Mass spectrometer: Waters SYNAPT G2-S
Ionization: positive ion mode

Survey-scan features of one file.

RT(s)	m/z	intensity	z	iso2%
1268	236.168	4.2e2	-	-
1269	97.969	3.4e2	-	-
1270	609.384	4.3e2	-	-
1270	185.114	3.9e2	-	-
1270	609.391	3.3e2	-	-
1270	161.096	6.6e2	-	-
1272	110.009	3.4e2	-	-
1274	194.119	4.3e2	-	-
1274	149.023	7.0e2	-	-
1274	236.166	4.3e2	-	-
1275	178.086	3.7e2	-	-
1275	214.918	3.4e2	-	-
1275	273.164	3.8e2	-	-
1277	173.081	3.1e2	-	-
1277	161.094	5.2e2	-	-
1278	236.169	3.6e2	-	-
1278	572.283	3.4e2	-	-
1280	572.289	3.6e2	-	-
1281	169.134	4.2e2	-	-
1281	217.106	3.5e2	-	-
1281	171.149	5.9e2	-	-
1282	198.940	4.1e2	-	-
1282	214.918	3.1e2	-	-
1282	161.096	5.7e2	-	-
1282	110.009	4.2e2	-	-
1282	123.081	4.1e2	-	-
1282	178.086	4.3e2	-	-
1283	194.118	4.7e2	-	-
1283	232.988	3.5e2	-	-
1283	236.165	3.7e2	-	-
1284	572.292	3.6e2	-	-
1285	234.986	3.1e2	-	-
1285	273.168	3.2e2	-	-
1287	163.039	9.5e2	-	-
1287	235.169	4.2e2	-	-
1288	217.106	4.8e2	-	-
1288	161.096	6.3e2	-	-
1289	217.103	3.4e2	-	-
1290	161.097	5.3e2	-	-
1293	178.086	3.4e2	-	-
1293	68.982	3.3e2	-	-
1294	169.133	5.5e2	-	-
1295	273.167	3.4e2	-	-
1295	236.166	4.1e2	-	-
1295	101.008	3.8e2	-	-
1297	235.168	4.7e2	-	-
1297	236.170	4.5e2	-	-
1297	182.963	3.1e2	-	-
1298	198.939	4.5e2	-	-
1298	149.023	7.4e2	-	-
1301	185.114	4.2e2	-	-
1301	149.059	3.3e2	-	-
1302	123.081	5.7e2	-	-
1302	101.008	3.4e2	-	-
1302	171.149	5.0e2	-	-
1302	161.097	4.2e2	-	-
1303	279.093	5.6e2	-	-
1303	198.940	3.4e2	-	-
1304	171.150	5.5e2	-	-
1304	236.170	3.8e2	-	-
1304	233.078	5.7e2	-	-
1305	233.075	3.6e2	-	-
1305	163.037	5.7e2	-	-
1305	279.089	3.5e2	-	-
1306	233.163	5.3e2	-	-
1306	235.169	5.3e2	-	-
1307	217.105	4.4e2	-	-
1307	232.990	3.2e2	-	-
1308	166.159	7.7e2	-	-
1308	68.983	3.6e2	-	-
1309	194.118	4.2e2	-	-
1309	233.161	3.9e2	-	-
1309	164.107	3.3e2	-	-
1310	233.079	8.2e2	-	-
1311	149.024	6.3e2	-	-
1311	532.296	4.0e2	-	-
1312	279.094	7.0e2	-	-
1312	161.099	3.2e2	-	-
1313	214.918	3.4e2	-	-
1314	652.414	6.8e2	1	-
1315	279.091	3.5e2	-	-
1315	163.039	9.2e2	-	-
1315	652.407	8.5e2	1	-
1315	133.086	4.3e2	-	-
1315	217.104	3.8e2	-	-
1316	166.159	8.3e2	-	-
1316	233.161	5.7e2	-	-
1317	110.009	3.2e2	-	-
1317	235.170	5.1e2	-	-
1317	161.096	3.8e2	-	-
1318	236.168	3.5e2	-	-
1318	169.134	4.8e2	-	-
1319	101.008	3.4e2	-	-
1320	233.163	5.4e2	-	-
1320	233.075	5.2e2	-	-
1322	177.128	3.3e2	-	-
1322	138.092	8.0e2	-	-
1322	279.093	5.4e2	-	-
1322	110.009	4.3e2	-	-
1324	217.105	4.9e2	-	-
